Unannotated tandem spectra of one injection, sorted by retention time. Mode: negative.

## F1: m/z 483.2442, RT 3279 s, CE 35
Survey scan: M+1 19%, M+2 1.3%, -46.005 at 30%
437.2878 [999]

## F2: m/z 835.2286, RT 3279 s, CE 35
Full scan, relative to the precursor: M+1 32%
791.2433 [999]

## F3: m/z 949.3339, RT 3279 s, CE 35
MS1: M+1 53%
527.2921 [10]
564.6310 [13]
587.4595 [15]
679.3313 [25]
743.4254 [19]
886.7991 [12]
887.4838 [14]
904.4080 [39]
905.3956 [999]
931.5508 [23]

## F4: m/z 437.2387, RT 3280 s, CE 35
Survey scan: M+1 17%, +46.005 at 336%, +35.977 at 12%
143.1178 [12]
158.9399 [15]
161.0237 [92]
233.0372 [25]
293.0543 [17]
305.2177 [999]

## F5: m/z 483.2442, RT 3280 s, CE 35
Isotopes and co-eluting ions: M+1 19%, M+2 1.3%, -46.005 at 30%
437.3048 [999]
438.3122 [239]
439.3397 [36]
440.3554 [13]

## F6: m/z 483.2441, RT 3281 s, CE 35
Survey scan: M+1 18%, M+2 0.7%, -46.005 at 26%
437.3327 [999]

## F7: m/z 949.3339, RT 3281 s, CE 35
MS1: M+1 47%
679.3926 [23]
743.3408 [75]
815.3342 [17]
863.5054 [17]
889.3226 [35]
904.6916 [155]
905.4160 [999]
931.2589 [11]

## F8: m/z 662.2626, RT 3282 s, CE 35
317.1190 [15]
506.1829 [111]
507.1753 [37]
538.2559 [999]
539.2282 [389]
568.4918 [59]
586.5013 [56]
600.4504 [38]
611.5830 [27]
612.3873 [55]
629.8228 [101]
630.4485 [344]
632.2295 [73]
644.3123 [246]

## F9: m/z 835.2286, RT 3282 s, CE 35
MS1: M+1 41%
791.2791 [999]
792.3065 [362]

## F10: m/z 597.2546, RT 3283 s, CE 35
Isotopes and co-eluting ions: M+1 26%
193.0635 [26]
273.1658 [20]
317.1148 [17]
421.2805 [37]
461.4157 [30]
479.3650 [30]
517.3724 [21]
519.2714 [112]
521.3631 [25]
527.1861 [40]
535.4374 [21]
541.3745 [783]
553.3215 [65]
579.3695 [999]

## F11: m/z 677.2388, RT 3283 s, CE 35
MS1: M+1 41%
319.1555 [15]
327.1505 [10]
501.4891 [14]
559.4045 [19]
573.3798 [10]
600.8611 [184]
601.4741 [760]
632.3692 [12]
633.4156 [45]
645.2208 [999]
659.2092 [17]

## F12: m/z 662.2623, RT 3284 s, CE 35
506.3818 [233]
538.2322 [911]
539.1234 [243]
568.4438 [131]
585.3449 [87]
586.5361 [287]
602.3247 [104]
612.3425 [196]
616.3588 [68]
617.7867 [116]
630.3007 [999]
632.3220 [288]
644.2234 [983]
645.5508 [100]

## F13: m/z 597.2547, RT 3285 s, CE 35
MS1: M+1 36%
421.4086 [56]
461.9709 [36]
463.3974 [23]
479.3532 [49]
499.3371 [34]
503.5488 [22]
519.4036 [139]
527.4606 [54]
535.5834 [30]
537.2207 [23]
541.3671 [897]
553.2337 [22]
561.1982 [28]
579.3860 [999]

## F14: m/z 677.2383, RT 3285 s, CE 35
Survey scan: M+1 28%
319.0828 [15]
559.3090 [14]
600.6663 [117]
601.3593 [925]
617.1682 [10]
633.3845 [56]
644.4068 [111]
645.2870 [999]
659.2772 [17]

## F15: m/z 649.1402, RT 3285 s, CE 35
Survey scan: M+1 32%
473.4839 [832]
474.3842 [301]
578.4002 [162]
588.6542 [293]
589.4984 [529]
590.3381 [398]
603.3803 [252]
605.2820 [923]
606.3463 [999]
617.3901 [169]
618.3430 [160]
621.4443 [201]
631.2463 [821]
632.3695 [905]

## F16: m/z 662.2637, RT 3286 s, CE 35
285.3334 [51]
445.2880 [109]
485.4561 [60]
538.2551 [659]
539.2486 [218]
586.5605 [146]
600.1573 [79]
611.1661 [52]
612.2726 [279]
618.3665 [100]
630.4029 [999]
632.2238 [176]
643.4451 [106]
644.2902 [488]

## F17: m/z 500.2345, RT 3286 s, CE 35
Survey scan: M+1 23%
166.1192 [67]
321.1900 [78]
345.1523 [53]
403.0437 [76]
438.2971 [78]
441.0904 [102]
454.2402 [108]
455.1737 [137]
456.4255 [278]
457.2005 [149]
458.2410 [86]
472.2780 [80]
481.3090 [999]
482.4554 [93]

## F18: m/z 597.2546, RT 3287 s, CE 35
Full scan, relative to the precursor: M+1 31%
274.7272 [38]
421.3995 [51]
437.3470 [38]
461.3330 [64]
479.4752 [75]
499.2556 [77]
517.6032 [54]
519.2822 [109]
527.3705 [49]
537.2725 [69]
541.3384 [627]
551.4705 [41]
553.3766 [68]
579.3661 [999]

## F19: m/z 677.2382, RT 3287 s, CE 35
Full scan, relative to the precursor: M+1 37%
501.2699 [24]
559.4453 [13]
597.3961 [10]
601.2724 [981]
615.3825 [11]
632.0737 [16]
633.5241 [34]
644.6183 [137]
645.3076 [999]
659.2140 [19]

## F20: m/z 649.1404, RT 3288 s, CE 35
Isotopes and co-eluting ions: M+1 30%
473.4368 [999]
474.5560 [317]
544.2390 [223]
561.4417 [318]
574.2555 [347]
589.3514 [180]
590.4551 [246]
605.3229 [375]
606.3183 [799]
618.2747 [175]
621.3205 [330]
631.2844 [649]
632.2605 [847]
633.3405 [201]

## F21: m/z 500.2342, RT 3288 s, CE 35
205.2275 [145]
262.2298 [116]
286.1066 [162]
345.3362 [96]
382.3898 [174]
387.4093 [223]
417.1140 [209]
438.4150 [349]
453.4168 [233]
455.1731 [362]
456.2678 [324]
457.0735 [221]
481.4981 [999]
482.3557 [326]

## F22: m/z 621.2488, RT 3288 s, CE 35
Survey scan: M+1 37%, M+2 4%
271.1944 [19]
315.2115 [19]
441.2324 [27]
541.4801 [72]
558.6205 [26]
559.4606 [132]
567.2341 [21]
573.3044 [22]
577.3134 [48]
584.7977 [54]
585.4786 [180]
588.3134 [96]
602.3455 [140]
603.3465 [999]

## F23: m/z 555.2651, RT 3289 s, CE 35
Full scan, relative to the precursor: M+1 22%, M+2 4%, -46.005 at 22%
407.1665 [136]
417.2818 [109]
435.4697 [101]
437.3967 [73]
493.1978 [119]
495.2332 [154]
505.1888 [119]
507.2817 [90]
509.3074 [999]
511.2279 [140]
523.0911 [150]
525.4973 [105]
527.3789 [160]
537.2919 [460]

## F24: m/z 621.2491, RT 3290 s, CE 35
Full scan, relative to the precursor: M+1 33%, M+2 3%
271.1879 [27]
316.3057 [18]
441.2715 [27]
541.3745 [71]
559.3577 [118]
567.4678 [14]
573.4017 [21]
576.4013 [13]
577.4449 [55]
584.4692 [25]
585.3519 [187]
588.2995 [95]
602.4830 [136]
603.4099 [999]

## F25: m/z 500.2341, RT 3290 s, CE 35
269.2047 [234]
308.1705 [194]
338.0371 [199]
345.3062 [173]
351.8217 [175]
398.3715 [232]
440.0112 [303]
451.1726 [287]
456.3369 [227]
457.1784 [271]
472.3751 [233]
473.3134 [272]
481.5561 [606]
482.3847 [999]

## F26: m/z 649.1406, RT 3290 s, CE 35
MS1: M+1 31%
347.1581 [137]
473.5513 [364]
497.3046 [158]
505.2087 [146]
560.7545 [177]
587.4289 [141]
588.4846 [228]
589.4365 [331]
605.3839 [482]
606.3483 [999]
617.3428 [325]
618.1603 [436]
631.1758 [661]
632.3340 [531]

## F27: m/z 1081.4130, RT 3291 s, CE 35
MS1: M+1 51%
353.2752 [368]
449.5319 [787]
545.5754 [579]
563.5121 [396]
606.0684 [363]
727.7056 [636]
905.5697 [453]
919.5488 [467]
937.0206 [481]
975.7174 [488]
981.4352 [373]
991.2354 [477]
1037.7192 [999]
1051.4564 [523]

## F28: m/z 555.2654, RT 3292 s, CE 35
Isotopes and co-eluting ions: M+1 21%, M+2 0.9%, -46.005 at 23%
267.0621 [12]
297.1234 [17]
373.4216 [10]
441.2928 [10]
454.2026 [17]
489.4017 [12]
493.5820 [21]
495.4147 [20]
507.3987 [19]
509.3006 [999]
523.1191 [49]
527.1120 [38]

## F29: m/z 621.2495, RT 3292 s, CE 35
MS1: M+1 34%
271.2108 [20]
316.1591 [16]
441.3033 [28]
541.3343 [72]
558.8356 [50]
559.4365 [101]
573.3199 [18]
577.3458 [44]
584.5610 [34]
585.4324 [187]
587.8137 [38]
588.4300 [75]
602.5036 [151]
603.2995 [999]

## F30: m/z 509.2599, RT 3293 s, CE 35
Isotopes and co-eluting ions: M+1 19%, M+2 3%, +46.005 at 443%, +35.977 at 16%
275.1009 [23]
289.2127 [40]
292.9687 [15]
307.1434 [35]
347.2986 [42]
349.2729 [19]
377.4009 [33]
403.3888 [34]
421.2438 [999]
439.3608 [64]
462.5637 [20]
464.4526 [22]
465.4649 [17]
491.3431 [13]

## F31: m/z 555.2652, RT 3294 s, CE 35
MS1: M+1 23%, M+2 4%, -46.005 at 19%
179.0638 [15]
327.3088 [11]
375.3172 [13]
509.3788 [999]
513.5255 [15]
527.4617 [24]
537.2690 [44]

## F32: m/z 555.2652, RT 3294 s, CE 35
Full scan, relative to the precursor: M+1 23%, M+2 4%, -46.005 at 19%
211.2510 [139]
261.7979 [232]
350.9521 [129]
360.3268 [288]
380.2433 [208]
454.4217 [137]
455.0531 [271]
480.2668 [224]
510.4731 [999]
514.4423 [257]
521.3785 [394]
524.2176 [370]
526.6334 [253]
538.3479 [584]

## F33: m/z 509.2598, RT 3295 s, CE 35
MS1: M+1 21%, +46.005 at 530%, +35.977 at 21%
233.1403 [21]
275.1450 [21]
289.1082 [53]
293.0443 [15]
307.2502 [24]
347.1733 [39]
349.2698 [23]
376.7257 [14]
377.3391 [59]
403.2662 [49]
421.3062 [999]
439.3680 [92]
463.4243 [14]

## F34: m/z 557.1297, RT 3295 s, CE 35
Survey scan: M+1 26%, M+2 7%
163.0586 [27]
353.2538 [22]
395.1788 [38]
401.1821 [22]
415.3838 [24]
447.3794 [25]
455.5136 [53]
471.0393 [47]
510.3450 [999]
511.4860 [38]
513.1514 [837]
515.3345 [120]
538.6789 [52]
539.5008 [73]

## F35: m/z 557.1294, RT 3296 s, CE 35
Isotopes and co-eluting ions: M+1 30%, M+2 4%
349.2449 [47]
421.2722 [59]
431.2242 [44]
436.7490 [34]
453.3499 [40]
461.4247 [55]
469.2136 [88]
496.5228 [39]
497.5892 [82]
510.2413 [959]
512.4609 [42]
513.1360 [999]
515.5500 [37]
539.1860 [98]

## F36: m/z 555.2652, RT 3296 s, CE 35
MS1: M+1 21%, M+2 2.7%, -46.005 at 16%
232.1847 [111]
360.1802 [225]
377.1528 [127]
421.1951 [116]
454.3422 [163]
458.1816 [190]
493.1287 [137]
510.4531 [999]
512.1738 [458]
518.1581 [331]
524.1786 [223]
526.1275 [355]
538.4326 [795]
539.0640 [470]

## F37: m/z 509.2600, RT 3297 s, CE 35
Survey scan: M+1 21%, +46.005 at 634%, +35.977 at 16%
257.1023 [19]
275.2155 [42]
289.1246 [65]
293.0962 [28]
307.2130 [33]
347.3024 [18]
377.0873 [46]
403.2752 [53]
421.2358 [999]
437.3615 [21]
439.3238 [65]
463.3880 [45]
464.6624 [29]
465.4331 [22]

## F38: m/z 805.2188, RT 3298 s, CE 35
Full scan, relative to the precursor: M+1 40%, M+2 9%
761.2511 [999]

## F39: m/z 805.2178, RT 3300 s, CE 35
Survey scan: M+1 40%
761.2855 [999]

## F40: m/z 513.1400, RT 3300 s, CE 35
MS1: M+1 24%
163.0482 [578]
187.0984 [37]
202.8301 [22]
307.1782 [14]
325.0997 [179]
347.2149 [19]
349.1588 [999]
380.9198 [20]
397.3842 [15]
437.2385 [17]
469.3060 [597]
495.1926 [15]
497.2999 [13]

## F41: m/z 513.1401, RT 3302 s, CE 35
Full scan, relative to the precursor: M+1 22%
144.9753 [13]
163.0738 [604]
186.9831 [37]
229.2209 [11]
263.1465 [26]
289.1663 [25]
324.9586 [45]
347.1495 [16]
349.0830 [999]
409.1803 [21]
424.1350 [17]
469.1678 [612]
470.9992 [13]
495.1667 [16]

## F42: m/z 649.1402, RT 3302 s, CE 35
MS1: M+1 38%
235.0032 [241]
325.1309 [224]
423.5103 [307]
461.3552 [772]
486.5566 [196]
517.3072 [371]
541.2822 [238]
553.3489 [848]
561.7499 [581]
573.4675 [390]
604.6262 [249]
611.7590 [476]
621.5030 [276]
631.3129 [999]

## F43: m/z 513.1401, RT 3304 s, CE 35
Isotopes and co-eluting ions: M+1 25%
162.9595 [655]
187.0336 [52]
245.1557 [20]
325.1360 [47]
349.2061 [999]
437.4417 [11]
469.2413 [557]

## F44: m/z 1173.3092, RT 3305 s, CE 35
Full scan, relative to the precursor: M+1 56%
495.0279 [485]
787.5155 [400]
805.6233 [283]
831.4196 [454]
845.3846 [205]
903.2941 [327]
1011.8171 [968]
1017.7852 [215]
1128.6383 [999]
1129.3059 [352]
1154.1970 [432]

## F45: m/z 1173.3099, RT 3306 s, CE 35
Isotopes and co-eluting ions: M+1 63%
545.1349 [988]
548.4045 [398]
686.4300 [482]
851.1322 [137]
1010.4673 [529]
1011.3064 [474]
1045.4248 [632]
1093.8044 [387]
1099.0930 [678]
1111.5242 [484]
1112.1899 [320]
1113.8257 [528]
1129.2969 [999]

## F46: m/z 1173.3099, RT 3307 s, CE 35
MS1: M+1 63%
399.2859 [636]
464.1306 [228]
594.6489 [477]
733.4314 [403]
745.8984 [543]
858.6809 [999]
1011.4255 [395]
1036.1874 [477]
1043.7145 [322]
1093.4299 [418]
1097.5920 [230]
1129.9395 [812]
1155.5990 [230]
1156.3274 [455]

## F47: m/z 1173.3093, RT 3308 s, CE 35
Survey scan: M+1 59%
518.4916 [140]
627.4978 [189]
667.1989 [223]
733.7070 [150]
863.4128 [999]
1009.4001 [122]
1043.5542 [658]
1071.0142 [581]
1082.8088 [507]
1128.9835 [155]
1141.6620 [84]
1154.2441 [126]

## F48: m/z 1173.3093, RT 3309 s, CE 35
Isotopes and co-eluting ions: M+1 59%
627.5820 [351]
881.7683 [469]
997.1345 [204]
1088.2607 [67]
1095.9114 [370]
1130.0898 [153]
1146.3855 [999]
1155.8757 [102]

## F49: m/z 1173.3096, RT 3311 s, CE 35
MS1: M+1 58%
457.4677 [189]
529.2086 [89]
605.2668 [482]
615.2512 [129]
625.7776 [163]
749.3678 [102]
997.5564 [200]
1011.3582 [110]
1012.3433 [237]
1026.0046 [465]
1044.3683 [999]
1087.6541 [96]
1130.5828 [212]
1155.4368 [573]

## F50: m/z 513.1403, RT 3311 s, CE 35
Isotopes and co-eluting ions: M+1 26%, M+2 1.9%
163.0035 [999]
163.9440 [323]
186.8821 [36]
204.0440 [30]
290.0519 [21]
325.2361 [42]
326.1952 [150]
347.3762 [49]
349.1317 [664]
350.2256 [690]
397.3749 [28]
409.9421 [55]
469.2833 [28]
470.3276 [786]

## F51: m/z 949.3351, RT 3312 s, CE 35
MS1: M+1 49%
815.4047 [31]
904.8134 [127]
905.4635 [999]

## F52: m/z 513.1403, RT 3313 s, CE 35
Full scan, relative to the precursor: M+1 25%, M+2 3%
163.0434 [739]
164.0652 [283]
186.8856 [28]
188.1691 [42]
227.0587 [30]
290.2556 [80]
325.0306 [35]
326.3970 [34]
349.3257 [387]
350.1884 [999]
382.2590 [16]
468.9451 [55]
470.1896 [791]
481.2615 [41]

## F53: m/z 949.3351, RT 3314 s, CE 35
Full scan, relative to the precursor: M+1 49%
275.2560 [21]
446.2427 [13]
545.5112 [27]
558.3165 [15]
645.2780 [24]
679.3802 [30]
680.6922 [18]
769.1485 [16]
815.7343 [38]
816.3899 [93]
866.6843 [23]
882.6495 [27]
889.6622 [14]
906.4688 [999]

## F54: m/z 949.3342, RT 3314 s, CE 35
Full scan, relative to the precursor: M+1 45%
815.3907 [23]
905.3735 [999]

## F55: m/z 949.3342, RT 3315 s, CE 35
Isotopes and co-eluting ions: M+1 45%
357.2017 [17]
401.1495 [32]
433.1863 [19]
679.2831 [24]
699.6224 [19]
726.7278 [18]
743.4785 [80]
744.5978 [42]
815.3970 [102]
816.4152 [101]
888.1091 [26]
905.4185 [999]
906.3866 [702]
931.3600 [17]

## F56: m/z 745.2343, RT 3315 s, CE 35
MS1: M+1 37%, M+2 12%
269.1392 [378]
431.2369 [17]
475.3174 [83]
545.2283 [999]
563.3360 [80]
625.3218 [31]
701.1502 [19]

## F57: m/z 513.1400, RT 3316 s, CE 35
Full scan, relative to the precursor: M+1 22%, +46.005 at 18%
163.0429 [545]
164.0851 [198]
186.9200 [48]
188.0058 [70]
253.1083 [19]
290.2778 [31]
325.9016 [140]
348.2962 [43]
349.1936 [204]
350.2191 [999]
360.2687 [15]
410.2802 [58]
470.4311 [533]
472.9094 [10]

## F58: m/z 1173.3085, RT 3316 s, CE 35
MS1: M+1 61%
529.1688 [111]
566.3221 [67]
617.7913 [151]
625.3749 [107]
763.5715 [122]
824.0897 [43]
831.4127 [67]
955.7655 [43]
999.2432 [105]
1010.7979 [999]
1012.3650 [225]
1113.7227 [80]
1131.3936 [65]
1139.3981 [38]

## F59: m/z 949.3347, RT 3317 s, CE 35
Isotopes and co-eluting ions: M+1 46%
815.3394 [21]
905.3784 [999]

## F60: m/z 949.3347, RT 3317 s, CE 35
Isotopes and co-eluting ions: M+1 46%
471.3595 [19]
563.5045 [31]
679.5507 [43]
680.5432 [50]
743.3082 [32]
744.4675 [76]
806.7850 [23]
815.1607 [75]
816.3482 [131]
905.3589 [238]
906.4579 [999]
907.5931 [21]
931.6701 [26]
932.5364 [29]

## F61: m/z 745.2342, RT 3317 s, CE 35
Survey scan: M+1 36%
269.0723 [416]
413.1687 [14]
431.2266 [13]
475.2704 [120]
545.3051 [999]
563.3404 [78]
625.2830 [22]
700.7929 [12]
701.4727 [13]
727.3557 [26]

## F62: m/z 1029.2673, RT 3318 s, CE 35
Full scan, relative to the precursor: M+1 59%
679.2950 [714]
800.5514 [190]
835.4116 [301]
853.4456 [704]
866.5156 [837]
883.4893 [475]
985.5381 [818]
1011.5250 [999]

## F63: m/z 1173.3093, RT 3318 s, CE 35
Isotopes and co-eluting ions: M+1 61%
521.1974 [720]
581.4263 [715]
761.2140 [485]
813.2089 [356]
994.3762 [777]
998.2726 [697]
1049.5469 [400]
1055.4272 [953]
1086.5732 [423]
1090.7552 [800]
1095.4517 [684]
1130.1909 [999]
1143.3182 [673]
1157.5090 [714]

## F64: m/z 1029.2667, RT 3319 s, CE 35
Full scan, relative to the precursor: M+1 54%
612.9470 [185]
677.3983 [299]
727.6309 [142]
814.7513 [110]
853.5339 [308]
865.4762 [192]
886.4102 [153]
941.6425 [483]
985.2596 [999]

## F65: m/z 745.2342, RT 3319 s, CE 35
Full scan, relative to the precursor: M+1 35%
269.0646 [403]
311.0215 [10]
431.1889 [25]
475.3567 [92]
545.2230 [999]
563.2681 [95]
625.3273 [25]
700.5532 [10]
727.3484 [10]

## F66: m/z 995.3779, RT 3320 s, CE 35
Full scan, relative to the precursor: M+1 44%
495.4465 [105]
545.4619 [171]
561.3682 [132]
563.2336 [269]
564.1082 [280]
735.2568 [105]
765.4423 [86]
850.7866 [153]
923.3810 [130]
950.4353 [999]
951.3959 [522]
963.1636 [132]
976.4174 [103]
977.4784 [226]

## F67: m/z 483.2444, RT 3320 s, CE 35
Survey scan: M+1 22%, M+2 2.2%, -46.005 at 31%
437.3559 [999]

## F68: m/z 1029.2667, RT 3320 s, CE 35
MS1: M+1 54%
477.5189 [238]
480.3419 [416]
823.4437 [188]
986.5903 [999]

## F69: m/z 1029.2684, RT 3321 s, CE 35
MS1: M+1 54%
371.3217 [374]
509.2900 [380]
617.8480 [110]
833.7188 [90]
851.4447 [170]
867.3687 [196]
953.3945 [302]
985.3713 [999]

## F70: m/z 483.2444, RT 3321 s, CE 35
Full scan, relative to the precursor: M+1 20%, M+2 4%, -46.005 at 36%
437.3066 [999]

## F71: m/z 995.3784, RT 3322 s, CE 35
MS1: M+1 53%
329.0912 [117]
431.2795 [109]
543.3662 [110]
545.1601 [198]
563.5544 [103]
677.3311 [213]
737.1813 [133]
850.5724 [134]
907.4009 [196]
911.6058 [89]
950.4885 [999]
951.4738 [619]
976.4756 [108]
977.7161 [106]

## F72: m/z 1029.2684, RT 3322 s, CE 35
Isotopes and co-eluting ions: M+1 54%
662.6584 [607]
686.5121 [670]
708.5377 [555]
836.6354 [999]
944.2336 [709]
968.6489 [650]
972.0005 [725]

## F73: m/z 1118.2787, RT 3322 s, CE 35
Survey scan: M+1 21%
559.6903 [96]
695.5557 [359]
729.5756 [336]
773.5752 [269]
905.4961 [289]
926.7697 [78]
952.2979 [259]
956.3380 [157]
966.9293 [250]
1074.5304 [189]
1088.7791 [134]
1099.5751 [388]
1100.5676 [999]

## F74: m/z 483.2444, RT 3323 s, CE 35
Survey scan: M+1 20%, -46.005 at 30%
437.2617 [999]

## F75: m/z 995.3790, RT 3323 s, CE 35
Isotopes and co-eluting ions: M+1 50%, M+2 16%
509.0983 [429]
545.2046 [212]
563.2494 [323]
572.4203 [235]
613.3364 [327]
624.1259 [223]
789.2877 [482]
819.5175 [285]
905.3091 [219]
950.7334 [999]
951.5045 [847]
961.2961 [232]
962.2175 [382]
977.3091 [677]

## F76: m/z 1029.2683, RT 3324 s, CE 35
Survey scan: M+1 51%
292.1790 [177]
328.2963 [42]
535.4980 [177]
621.7307 [50]
665.1854 [343]
729.7200 [95]
731.3613 [175]
764.3634 [54]
790.3522 [168]
944.4365 [66]
967.7593 [62]
986.3193 [999]
987.8993 [132]
997.2288 [254]

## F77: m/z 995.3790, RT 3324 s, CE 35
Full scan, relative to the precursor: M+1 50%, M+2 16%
510.3118 [351]
588.5258 [334]
639.4858 [545]
642.4972 [281]
761.1968 [556]
782.9161 [558]
790.3044 [435]
831.8683 [287]
886.5125 [370]
905.9586 [292]
952.0698 [999]
961.4653 [455]
971.3372 [741]
978.4252 [565]

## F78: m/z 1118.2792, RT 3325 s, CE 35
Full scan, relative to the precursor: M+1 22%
343.3278 [94]
419.0617 [410]
541.2328 [407]
645.7896 [150]
655.1572 [314]
730.7437 [77]
839.3612 [125]
846.9683 [857]
871.2227 [151]
924.2736 [207]
991.2977 [362]
1058.4897 [393]
1086.5508 [999]

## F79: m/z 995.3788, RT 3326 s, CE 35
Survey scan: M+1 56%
623.5289 [162]
654.1510 [155]
688.3234 [462]
755.2307 [150]
772.0878 [281]
819.3170 [181]
832.5270 [341]
833.1689 [431]
850.3383 [324]
855.2563 [499]
952.4473 [250]
964.6600 [314]
966.4469 [435]
978.2590 [999]

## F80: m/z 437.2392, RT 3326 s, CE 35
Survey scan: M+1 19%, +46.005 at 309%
158.8889 [15]
161.0200 [118]
233.1842 [26]
293.1637 [17]
305.2038 [999]

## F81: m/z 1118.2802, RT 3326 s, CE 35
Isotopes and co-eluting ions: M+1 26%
359.7065 [768]
543.4032 [508]
626.3761 [599]
699.4333 [418]
808.5504 [186]
809.9021 [395]
897.8899 [306]
913.7496 [320]
941.6436 [619]
1028.7307 [832]
1073.6433 [820]
1086.6901 [999]
1089.7302 [383]
1099.5217 [199]

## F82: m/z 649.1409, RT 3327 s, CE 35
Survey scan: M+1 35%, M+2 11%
418.2188 [189]
423.2419 [135]
469.4703 [203]
517.3112 [117]
547.3231 [554]
587.2851 [278]
589.4816 [274]
604.3701 [225]
605.3829 [309]
613.5704 [152]
616.4241 [126]
617.2538 [299]
620.5989 [117]
631.2226 [999]

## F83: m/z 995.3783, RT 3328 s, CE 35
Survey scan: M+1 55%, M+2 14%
353.2119 [147]
380.3537 [195]
524.2036 [214]
551.4961 [150]
564.3973 [187]
688.0721 [232]
789.2874 [999]
790.5724 [341]
822.3998 [307]
850.3467 [317]
908.8112 [190]
936.3823 [155]
952.2964 [385]
964.3258 [228]

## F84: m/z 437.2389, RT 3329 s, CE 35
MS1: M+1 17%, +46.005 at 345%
159.0060 [17]
161.0368 [178]
190.9731 [12]
233.1591 [21]
293.1381 [21]
305.2744 [999]

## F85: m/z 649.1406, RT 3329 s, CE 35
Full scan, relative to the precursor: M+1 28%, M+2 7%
473.3542 [442]
504.4919 [518]
511.0934 [412]
527.0814 [281]
571.4031 [239]
587.5353 [381]
589.4280 [486]
603.5526 [220]
604.4960 [225]
605.3398 [999]
607.3774 [306]
617.2540 [585]
630.7622 [546]
631.3909 [939]

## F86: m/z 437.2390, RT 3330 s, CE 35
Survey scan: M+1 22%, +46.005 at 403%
125.0497 [11]
142.9794 [17]
158.9727 [12]
160.9878 [129]
233.1885 [47]
293.1032 [39]
305.1943 [999]

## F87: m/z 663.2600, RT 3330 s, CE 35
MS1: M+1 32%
507.2446 [87]
521.3012 [39]
527.5046 [20]
538.3394 [48]
539.2609 [999]
569.3818 [104]
571.2410 [362]
587.4295 [46]
601.5259 [20]
603.2829 [665]
613.3504 [710]
619.2995 [26]
631.2907 [732]
645.2382 [967]

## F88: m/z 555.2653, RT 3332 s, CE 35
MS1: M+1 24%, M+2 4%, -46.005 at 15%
335.1515 [31]
341.3841 [45]
361.3110 [72]
391.4006 [218]
447.4340 [29]
449.3713 [38]
450.0541 [36]
481.6942 [45]
509.0848 [999]
509.7206 [73]
511.5119 [48]
523.4271 [29]
525.7341 [130]
537.2358 [529]

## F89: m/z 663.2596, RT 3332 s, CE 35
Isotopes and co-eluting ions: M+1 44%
507.2375 [107]
521.3250 [32]
538.4949 [80]
539.3401 [999]
569.2330 [98]
571.2861 [298]
587.4583 [45]
602.5828 [80]
603.3989 [561]
613.2366 [712]
617.1007 [22]
630.7936 [180]
631.4622 [602]
645.2769 [983]

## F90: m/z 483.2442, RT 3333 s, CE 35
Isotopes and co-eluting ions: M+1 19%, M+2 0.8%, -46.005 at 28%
437.3173 [999]
438.2834 [921]
444.8179 [17]
465.3302 [11]

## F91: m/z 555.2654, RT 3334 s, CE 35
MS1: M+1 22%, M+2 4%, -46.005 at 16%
231.0542 [42]
239.2668 [71]
361.1841 [30]
383.6646 [59]
391.0620 [629]
393.3149 [30]
405.0361 [62]
455.5437 [56]
475.4958 [73]
496.2816 [44]
509.1769 [999]
511.3005 [55]
523.1931 [138]
537.4667 [181]

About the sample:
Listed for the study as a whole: Petroselinum crispum, blank sample
Instrument: LTQ-FT (Thermo Fisher Scientific)
Run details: treatment: cultivation shelf grown, 15N labeled; cultivar: Paramount; tissue: shoot; organism: Petroselinum crispum
Title: LC-MS analysis of parsley
